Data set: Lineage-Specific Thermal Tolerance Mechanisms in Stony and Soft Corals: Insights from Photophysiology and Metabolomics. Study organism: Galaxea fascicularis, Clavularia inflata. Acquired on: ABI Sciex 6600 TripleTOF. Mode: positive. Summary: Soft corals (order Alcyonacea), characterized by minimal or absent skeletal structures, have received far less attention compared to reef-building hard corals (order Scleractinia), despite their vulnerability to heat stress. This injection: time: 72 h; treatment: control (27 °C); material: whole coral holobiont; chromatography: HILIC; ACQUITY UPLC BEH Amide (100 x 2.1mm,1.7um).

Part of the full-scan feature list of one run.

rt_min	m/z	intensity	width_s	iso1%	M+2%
1.13	123.055	3.4e6	5	-	-
1.13	451.329	3.1e6	9	-	-
1.13	138.103	2.9e6	80	-	-
1.13	495.296	2.7e6	9	-	-
1.13	359.220	2.5e6	8	-	-
1.13	126.103	1.9e6	19	-	-
1.13	200.093	1.9e6	70	-	-
1.13	164.118	1.8e6	64	-	-
1.13	260.209	1.5e6	5	-	-
1.13	131.086	1.5e6	11	-	-
1.13	531.336	1.5e6	5	-	-
1.13	133.101	1.4e6	9	-	-
1.13	161.096	1.4e6	9	-	-
1.13	117.070	1.2e6	5	-	-
1.13	320.230	1.1e6	5	-	-
1.13	180.113	1.1e6	28	-	-
1.13	438.157	1.1e6	7	-	-
1.14	605.570	3.4e6	15	-	-
1.14	507.370	2.2e6	4	63	-
1.14	481.201	2.1e6	55	-	-
1.14	445.248	1.4e6	5	-	-
1.14	494.177	1.4e6	5	-	-
1.14	276.204	1.2e6	6	-	-
1.14	465.346	1.2e6	5	-	-
1.14	769.278	1.1e6	13	-	-
1.14	464.385	1.1e6	10	-	-
1.15	813.577	8.6e6	5	49	-
1.15	438.335	6.0e6	7	21	-
1.15	493.280	5.3e6	9	38	-
1.15	378.166	5.2e6	7	22	-
1.15	448.320	2.4e6	11	-	-
1.15	293.161	2.1e6	9	-	-
1.15	451.256	1.7e6	7	-	-
1.15	785.634	1.6e6	14	-	-
1.15	302.220	1.6e6	8	-	-
1.15	145.101	1.4e6	7	-	-
1.15	159.067	1.3e6	63	-	-
1.15	258.194	1.3e6	7	-	-
1.15	161.133	1.3e6	9	-	-
1.15	597.241	1.1e6	14	-	-
1.16	155.010	1.5e7	8	-	-
1.16	455.385	5.7e6	14	-	-
1.16	374.363	4.2e6	6	26	-
1.16	799.562	2.7e6	5	58	-
1.16	450.335	2.2e6	8	-	-
1.16	698.262	1.7e6	7	-	-
1.16	345.242	1.5e6	3	-	-
1.16	430.296	1.5e6	3	-	-
1.16	572.540	1.3e6	14	-	-
1.16	441.369	1.3e6	13	-	-
1.16	785.546	1.2e6	3	-	-
1.17	410.303	6.0e6	7	-	-
1.17	369.264	4.0e6	5	-	-
1.17	491.848	3.7e6	6	69	-
1.17	415.259	3.0e6	7	-	-
1.17	590.551	2.2e6	13	-	-
1.17	276.269	2.0e6	17	-	-
1.17	982.689	1.9e6	5	-	-
1.17	724.573	1.7e6	13	-	-
1.17	468.380	1.6e6	22	-	-
1.17	638.440	1.4e6	9	-	-
1.17	185.133	1.3e6	8	-	-
1.17	347.145	1.2e6	3	-	-
1.17	525.219	1.1e6	4	-	-
1.18	306.134	6.2e6	7	18	-
1.18	493.354	2.7e6	5	58	-
1.18	483.399	2.6e6	16	-	-
1.18	738.588	1.7e6	14	-	-
1.18	601.520	1.5e6	7	-	-
1.18	464.166	1.2e6	6	-	-
1.18	107.061	1.1e6	21	-	-
1.19	549.508	2.0e6	11	-	-
1.19	728.568	1.9e6	12	-	-
1.19	308.117	1.4e6	9	-	-
1.20	97.076	1.1e7	102	-	-
1.20	346.332	7.8e6	7	21	-
1.20	593.276	7.5e6	5	41	-
1.20	529.382	2.4e6	5	-	-
1.20	396.287	2.2e6	11	-	-
1.20	290.211	2.1e6	6	-	-
1.20	151.098	1.6e6	76	-	-
1.20	188.118	1.3e6	32	-	-
1.20	288.290	1.3e6	3	-	-
1.20	178.134	1.1e6	6	-	-
1.22	710.557	1.4e7	11	46	13
1.22	379.261	1.3e7	9	26	-
1.22	530.493	3.1e6	11	44	-
1.22	363.252	2.9e6	15	-	-
1.22	513.861	2.5e6	5	57	-
1.22	372.177	1.2e6	5	-	-
1.22	261.131	1.2e6	3	-	-
1.22	75.055	1.1e6	7	-	-
1.23	355.248	6.0e6	6	24	-
1.23	548.504	4.6e6	13	-	-
1.23	164.093	2.9e6	52	-	-
1.23	427.353	2.9e6	32	-	-
1.23	760.609	2.5e6	6	55	-
1.23	401.243	1.5e6	7	-	-
1.23	612.445	1.4e6	7	-	-
1.23	285.243	1.4e6	12	-	-
